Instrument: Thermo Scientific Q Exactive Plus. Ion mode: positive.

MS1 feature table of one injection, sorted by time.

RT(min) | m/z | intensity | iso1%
14.25 | 501.354 | 8.5e5 | -
14.25 | 461.362 | 6.2e5 | -
14.25 | 338.341 | 5.3e5 | -
14.25 | 111.522 | 5.0e5 | -
14.27 | 466.373 | 4.6e6 | -
14.27 | 496.419 | 4.6e6 | 30
14.27 | 85.100 | 1.4e6 | -
14.27 | 558.363 | 1.3e6 | -
14.27 | 536.388 | 9.3e5 | 39
14.27 | 693.475 | 8.9e5 | -
14.27 | 142.159 | 7.9e5 | -
14.27 | 117.095 | 6.4e5 | -
14.27 | 89.058 | 5.5e5 | -
14.28 | 129.987 | 8.1e5 | -
14.28 | 85.102 | 7.4e5 | -
14.28 | 97.424 | 7.2e5 | -
14.28 | 110.522 | 6.8e5 | -
14.28 | 832.597 | 6.3e5 | 59
14.29 | 482.368 | 2.9e6 | 21
14.29 | 514.376 | 1.7e6 | 49
14.29 | 788.535 | 1.7e6 | 33
14.29 | 649.448 | 1.6e6 | -
14.29 | 834.612 | 9.7e5 | -
14.29 | 438.378 | 8.0e5 | -
14.29 | 658.473 | 8.0e5 | -
14.29 | 445.292 | 6.7e5 | -
14.29 | 608.429 | 4.8e5 | 59
14.31 | 605.422 | 3.0e6 | 32
14.31 | 461.345 | 2.1e6 | 42
14.31 | 579.426 | 1.0e6 | 92
14.31 | 452.831 | 6.3e5 | 46
14.32 | 492.363 | 3.3e6 | 50
14.32 | 408.368 | 1.9e6 | 31
14.32 | 614.446 | 1.8e6 | -
14.32 | 515.355 | 1.3e6 | 30
14.32 | 557.413 | 1.1e6 | 19
14.32 | 514.336 | 9.2e5 | -
14.32 | 322.273 | 5.5e5 | -
14.32 | 583.441 | 5.0e5 | -
14.32 | 586.414 | 4.9e5 | 81
14.32 | 778.494 | 4.8e5 | -
14.33 | 561.396 | 3.8e6 | 30
14.33 | 790.587 | 2.0e6 | 37
14.33 | 228.232 | 2.0e6 | -
14.33 | 539.415 | 1.0e6 | -
14.33 | 538.518 | 6.2e5 | -
14.33 | 584.473 | 5.3e5 | -
14.35 | 471.329 | 4.0e6 | 23
14.35 | 438.342 | 2.5e6 | 22
14.35 | 495.388 | 1.9e6 | -
14.35 | 540.446 | 8.9e5 | -
14.35 | 734.467 | 6.7e5 | 52
14.35 | 122.096 | 6.5e5 | -
14.35 | 136.021 | 6.3e5 | -
14.36 | 341.266 | 4.1e6 | 20
14.36 | 451.362 | 3.4e6 | -
14.36 | 570.420 | 3.4e6 | 29
14.36 | 385.346 | 9.5e5 | -
14.36 | 174.128 | 7.8e5 | -
14.36 | 472.828 | 7.3e5 | -
14.36 | 557.914 | 7.0e5 | -
14.36 | 498.362 | 6.7e5 | 65
14.36 | 333.151 | 5.4e5 | -
14.36 | 543.721 | 4.8e5 | -
14.36 | 564.402 | 4.6e5 | 59
14.37 | 746.561 | 4.0e6 | 43
14.37 | 591.317 | 1.8e6 | 34
14.37 | 876.623 | 1.8e6 | 46
14.37 | 496.420 | 1.3e6 | -
14.37 | 535.399 | 1.2e6 | 59
14.37 | 690.440 | 1.1e6 | 47
14.37 | 470.311 | 7.6e5 | -
14.37 | 475.266 | 6.7e5 | -
14.37 | 613.299 | 5.9e5 | -
14.37 | 542.389 | 5.3e5 | 50
14.37 | 364.342 | 4.9e5 | -
14.39 | 526.394 | 4.5e6 | 33
14.39 | 427.302 | 3.1e6 | 23
14.39 | 878.637 | 1.3e6 | 46
14.39 | 450.815 | 8.4e5 | 61
14.39 | 450.378 | 6.4e5 | -
14.39 | 439.824 | 5.9e5 | -
14.39 | 520.376 | 5.8e5 | 49
14.40 | 646.415 | 1.2e6 | -
14.40 | 394.316 | 7.0e5 | -
14.41 | 834.613 | 2.1e6 | 46
14.41 | 426.324 | 1.7e6 | 51
14.41 | 428.802 | 1.0e6 | 38
14.41 | 417.811 | 7.4e5 | 41
14.41 | 242.248 | 7.1e5 | -
14.41 | 102.128 | 4.5e5 | -
14.43 | 383.276 | 1.1e6 | -
14.43 | 487.323 | 5.7e5 | -
14.44 | 790.587 | 4.3e6 | 45
14.44 | 602.389 | 1.3e6 | 39
14.45 | 513.387 | 8.0e5 | 65
14.47 | 297.240 | 1.4e6 | -
14.47 | 275.258 | 1.0e6 | -
14.47 | 443.298 | 6.5e5 | -
14.48 | 558.363 | 1.3e6 | 38
14.48 | 334.295 | 1.2e6 | -
14.48 | 751.517 | 7.9e5 | 38
14.48 | 420.214 | 6.1e5 | -
14.49 | 591.317 | 3.4e6 | 36
14.49 | 613.299 | 3.1e6 | 36
14.49 | 394.316 | 2.4e6 | 21
14.49 | 452.358 | 7.0e5 | 27
14.49 | 656.494 | 6.2e5 | 30
14.49 | 590.309 | 4.9e5 | -
14.51 | 707.491 | 2.2e6 | 39
14.51 | 540.410 | 7.8e5 | -
14.51 | 427.303 | 6.4e5 | -
14.51 | 484.472 | 6.2e5 | 42
14.52 | 672.488 | 4.4e5 | 34
14.53 | 663.464 | 2.2e6 | 40
14.53 | 514.337 | 1.2e6 | 25
14.53 | 612.467 | 9.4e5 | 31
14.53 | 385.346 | 9.3e5 | -
14.53 | 519.292 | 7.1e5 | -
14.53 | 470.350 | 6.9e5 | 44
14.53 | 744.546 | 4.5e5 | 51
14.54 | 348.287 | 1.7e6 | -
14.54 | 846.577 | 1.1e6 | 47
14.54 | 482.860 | 1.0e6 | 57
14.54 | 496.383 | 6.6e5 | 36
14.54 | 964.712 | 5.6e5 | 53
14.54 | 350.289 | 5.4e5 | -
14.54 | 520.376 | 4.4e5 | 49
14.56 | 448.337 | 9.7e5 | 45
14.56 | 493.851 | 9.7e5 | -
14.56 | 700.519 | 8.9e5 | -
14.56 | 628.462 | 8.0e5 | 25
14.56 | 652.473 | 5.5e5 | 64
14.57 | 619.438 | 2.8e6 | 34
14.57 | 569.445 | 5.9e5 | -
14.57 | 311.164 | 5.3e5 | -
14.57 | 597.456 | 5.1e5 | -
14.58 | 531.273 | 2.7e6 | 36
14.58 | 576.331 | 9.6e5 | 42
14.58 | 553.255 | 6.3e5 | -
14.60 | 575.412 | 4.3e6 | 30
14.60 | 656.493 | 1.6e6 | 31
14.60 | 584.436 | 9.9e5 | 37
14.60 | 553.430 | 9.0e5 | 34
14.60 | 790.587 | 7.0e5 | 47
14.60 | 630.459 | 5.8e5 | 90
14.60 | 598.488 | 5.7e5 | -
14.60 | 494.353 | 5.5e5 | 42
14.60 | 608.948 | 4.6e5 | -
14.62 | 612.467 | 2.2e6 | 38
14.62 | 746.561 | 1.1e6 | 43
14.64 | 490.365 | 1.7e6 | 57
14.64 | 540.409 | 1.6e6 | 25
14.64 | 509.404 | 1.5e6 | 32
14.64 | 554.462 | 6.8e5 | 37
14.64 | 608.447 | 6.1e5 | 33
14.65 | 568.441 | 3.9e6 | 33
14.65 | 702.535 | 2.1e6 | 39
14.65 | 492.843 | 4.8e5 | 57
14.66 | 658.509 | 4.2e6 | 36
14.66 | 465.378 | 2.3e6 | 26
14.66 | 510.436 | 1.4e6 | 33
14.66 | 256.263 | 8.2e5 | 16
14.68 | 628.462 | 6.2e5 | -
14.69 | 496.383 | 1.9e6 | 29
14.69 | 527.384 | 9.4e5 | 60
14.69 | 529.370 | 8.0e5 | -
14.69 | 467.837 | 6.8e5 | 55
14.69 | 619.438 | 6.7e5 | 31
14.69 | 521.383 | 6.6e5 | 69
14.69 | 564.922 | 5.7e5 | -
14.69 | 692.414 | 5.2e5 | 37
14.70 | 421.352 | 3.4e6 | 28
14.70 | 476.350 | 2.4e6 | 52
14.70 | 466.409 | 1.5e6 | 33
14.70 | 575.412 | 1.4e6 | 32
14.70 | 934.665 | 1.3e6 | 48
14.70 | 478.828 | 6.0e5 | 50
14.70 | 723.540 | 4.8e5 | -
14.72 | 499.371 | 1.1e6 | 49
14.72 | 584.436 | 1.1e6 | 33
14.73 | 452.357 | 1.7e6 | 28
14.73 | 477.357 | 1.6e6 | 50
14.73 | 485.344 | 1.4e6 | 28
14.73 | 564.420 | 7.7e5 | 27
14.73 | 475.342 | 7.3e5 | 57
14.73 | 804.603 | 6.1e5 | 45
14.74 | 399.308 | 3.1e6 | 23
14.74 | 377.326 | 2.6e6 | 20
14.74 | 540.409 | 1.8e6 | 25
14.74 | 422.383 | 5.3e5 | 26
14.77 | 436.363 | 3.5e6 | 24
14.77 | 455.345 | 1.6e6 | 52
14.77 | 441.318 | 9.2e5 | 24
14.78 | 496.384 | 2.0e6 | 27
14.78 | 464.358 | 5.2e5 | -
14.78 | 542.407 | 5.0e5 | 18
14.80 | 848.629 | 5.5e5 | 44
14.81 | 452.358 | 1.6e6 | 26
14.81 | 392.337 | 9.9e5 | 24
14.82 | 804.603 | 9.8e5 | 43
14.86 | 408.332 | 4.4e5 | 23
14.87 | 333.300 | 2.2e6 | 20
14.87 | 760.577 | 1.7e6 | 43
14.87 | 350.326 | 1.5e6 | 19
14.87 | 355.282 | 8.4e5 | 20
14.87 | 256.264 | 4.7e5 | -
14.88 | 316.285 | 2.2e6 | 19
14.90 | 716.551 | 2.8e6 | 41
14.91 | 520.394 | 4.2e6 | 55
14.93 | 672.525 | 4.5e6 | 38
14.93 | 522.872 | 7.4e5 | 51
14.93 | 129.987 | 5.2e5 | -
14.93 | 270.279 | 5.1e5 | 18
14.95 | 297.279 | 2.8e6 | 18
14.96 | 519.387 | 1.5e6 | 56
14.96 | 633.454 | 1.0e6 | 34
14.96 | 511.881 | 6.1e5 | 48
14.96 | 659.481 | 5.0e5 | 61
14.98 | 144.982 | 2.3e6 | -
14.99 | 589.428 | 1.2e6 | 36
14.99 | 556.405 | 8.5e5 | 63
14.99 | 626.483 | 5.7e5 | 34
15.00 | 505.371 | 4.1e6 | 52
15.00 | 504.363 | 1.2e6 | 52
15.00 | 637.468 | 5.1e5 | 68
15.00 | 554.426 | 4.9e5 | 32
15.01 | 582.457 | 6.4e5 | 32
15.02 | 507.849 | 5.9e5 | 62
15.04 | 545.402 | 1.5e6 | 34
15.05 | 538.431 | 1.0e6 | 32
15.05 | 698.498 | 8.4e5 | 47
15.05 | 490.348 | 6.0e5 | 47
15.05 | 615.455 | 5.5e5 | 61
15.05 | 510.399 | 4.9e5 | 27
15.06 | 501.375 | 2.4e6 | 30
15.09 | 494.404 | 1.2e6 | 24
15.09 | 556.529 | 1.1e6 | 39
15.09 | 593.275 | 9.2e5 | 37
15.09 | 593.441 | 5.4e5 | 71
15.12 | 457.350 | 1.5e6 | 26
15.15 | 450.379 | 5.0e5 | 29
15.19 | 328.321 | 8.9e5 | 21
15.19 | 308.295 | 7.4e5 | 21
15.23 | 512.503 | 2.3e6 | 36
15.24 | 408.368 | 9.1e5 | 24
15.24 | 413.323 | 4.5e5 | 22
15.26 | 427.356 | 1.5e6 | 32
15.26 | 384.347 | 1.3e6 | 25
15.26 | 485.359 | 1.2e6 | 31
15.26 | 406.329 | 1.1e6 | 25
15.26 | 445.367 | 7.0e5 | 29
15.26 | 338.341 | 5.0e5 | 20
15.28 | 730.566 | 4.6e5 | 43
15.29 | 549.415 | 1.9e6 | 56
15.29 | 548.407 | 7.1e5 | 60
15.30 | 533.384 | 6.1e5 | 56
15.31 | 534.392 | 1.6e6 | 57
15.31 | 519.368 | 4.9e5 | 56
15.31 | 686.540 | 7.7e5 | 39
15.34 | 642.515 | 1.3e6 | 37
15.39 | 598.488 | 1.6e6 | 36
15.41 | 144.982 | 6.5e5 | -
15.42 | 554.462 | 1.4e6 | 32
15.48 | 510.436 | 1.1e6 | 29
15.51 | 144.982 | 5.0e5 | -
15.70 | 563.413 | 6.3e5 | 62
15.73 | 578.436 | 7.6e5 | 67
15.74 | 284.295 | 1.7e6 | 19
16.03 | 592.434 | 5.5e5 | 64
16.89 | 144.982 | 4.6e5 | -
17.03 | 144.982 | 5.0e5 | -
17.07 | 144.982 | 5.6e5 | -
17.13 | 429.373 | 7.2e5 | 42
17.13 | 144.982 | 6.4e5 | -
17.16 | 670.468 | 6.8e5 | 42
17.21 | 144.982 | 7.2e5 | -
17.34 | 124.087 | 4.9e5 | -
17.66 | 144.982 | 7.9e5 | -
17.88 | 144.982 | 1.0e6 | -
17.88 | 146.980 | 4.8e5 | -
17.98 | 144.982 | 1.8e6 | -
17.98 | 146.980 | 8.1e5 | -
18.02 | 123.080 | 1.0e6 | -
18.03 | 122.096 | 2.6e6 | 9
18.03 | 90.977 | 8.6e5 | -
18.05 | 129.987 | 2.0e6 | -
18.05 | 107.967 | 1.2e6 | -
18.05 | 540.534 | 7.2e5 | 42
18.06 | 158.964 | 4.2e6 | -
18.06 | 186.981 | 3.8e6 | -
18.06 | 128.143 | 3.5e6 | 9
18.06 | 102.128 | 3.2e6 | -
18.06 | 142.159 | 2.7e6 | 10
18.06 | 265.962 | 1.8e6 | -
18.06 | 140.995 | 1.6e6 | -
18.06 | 90.091 | 1.3e6 | -
18.06 | 194.117 | 1.1e6 | -
18.06 | 128.107 | 1.1e6 | 6
18.06 | 104.071 | 7.6e5 | -
18.06 | 87.044 | 6.3e5 | -
18.06 | 104.107 | 5.4e5 | -
18.07 | 224.128 | 2.8e6 | -
18.07 | 86.060 | 1.4e6 | -
18.07 | 304.894 | 7.0e5 | -
18.07 | 103.955 | 4.5e5 | -
18.07 | 108.081 | 4.4e5 | -
18.08 | 92.037 | 2.8e6 | 7
18.08 | 223.988 | 1.9e6 | -
18.08 | 138.995 | 1.8e6 | -
18.08 | 209.013 | 1.1e6 | -
18.08 | 167.986 | 1.1e6 | -
18.08 | 181.988 | 9.9e5 | -
18.08 | 274.274 | 8.7e5 | -
18.08 | 140.961 | 7.3e5 | -
18.08 | 102.034 | 6.6e5 | -
18.08 | 195.993 | 5.3e5 | -
18.08 | 330.915 | 5.1e5 | -
18.08 | 180.990 | 5.0e5 | -
18.08 | 110.520 | 4.5e5 | -
18.08 | 287.888 | 4.4e5 | -
18.10 | 109.521 | 3.5e6 | -
18.10 | 90.507 | 3.4e6 | -
18.10 | 111.522 | 3.0e6 | -
18.10 | 165.991 | 2.6e6 | -
18.10 | 207.017 | 2.6e6 | -
18.10 | 97.514 | 2.6e6 | -
18.10 | 205.017 | 2.4e6 | -
18.10 | 108.517 | 2.2e6 | -
18.10 | 99.013 | 2.0e6 | -
18.10 | 109.022 | 1.9e6 | -
18.10 | 112.967 | 1.8e6 | -
18.10 | 97.969 | 1.7e6 | -
18.10 | 98.961 | 1.7e6 | -
18.10 | 113.016 | 1.7e6 | -
18.10 | 156.990 | 1.6e6 | -
18.10 | 120.025 | 1.3e6 | -
18.10 | 117.959 | 1.2e6 | -
18.10 | 91.504 | 1.0e6 | -
18.10 | 109.515 | 9.2e5 | -
18.10 | 90.526 | 9.1e5 | -
18.10 | 131.533 | 8.7e5 | -
18.10 | 99.012 | 7.8e5 | -
18.10 | 153.993 | 7.7e5 | -
18.10 | 116.972 | 6.8e5 | -
18.10 | 111.519 | 6.3e5 | -
18.10 | 152.995 | 6.0e5 | -
18.10 | 121.023 | 5.9e5 | -
18.10 | 100.957 | 5.3e5 | -
18.10 | 143.981 | 4.5e5 | -
18.11 | 158.986 | 6.1e5 | -
18.11 | 174.957 | 5.7e5 | -
18.11 | 174.953 | 4.8e5 | -
18.12 | 172.956 | 1.4e6 | -
18.12 | 130.521 | 6.2e5 | -
18.13 | 137.987 | 5.3e5 | -
18.16 | 84.081 | 2.4e6 | 8
18.16 | 169.977 | 5.4e5 | -
18.17 | 186.956 | 9.3e5 | -
18.20 | 99.512 | 3.2e6 | -
18.20 | 114.091 | 2.5e6 | -
18.20 | 200.995 | 7.1e5 | -
18.22 | 158.003 | 5.1e5 | -
18.32 | 199.987 | 8.9e5 | -
18.33 | 171.993 | 6.2e5 | -
18.35 | 114.091 | 3.8e6 | -
18.40 | 158.961 | 2.5e6 | -
18.41 | 114.091 | 3.8e6 | -
18.41 | 154.990 | 1.7e6 | -
18.61 | 98.512 | 4.1e6 | -
18.64 | 158.961 | 2.5e6 | -
18.74 | 145.049 | 1.0e6 | -
18.77 | 88.076 | 1.2e6 | -
18.80 | 114.091 | 2.8e6 | -
18.91 | 113.964 | 1.6e6 | -
19.00 | 113.963 | 1.6e6 | -
19.02 | 114.091 | 2.5e6 | -
19.14 | 113.963 | 1.4e6 | -
19.32 | 118.086 | 2.9e6 | -
19.39 | 113.963 | 1.4e6 | -
19.51 | 114.091 | 2.3e6 | -
19.60 | 88.076 | 1.8e6 | -
19.60 | 113.963 | 1.4e6 | -
19.71 | 118.086 | 2.8e6 | -
19.77 | 114.091 | 2.3e6 | -
19.86 | 88.076 | 1.8e6 | -
19.92 | 118.086 | 2.7e6 | -
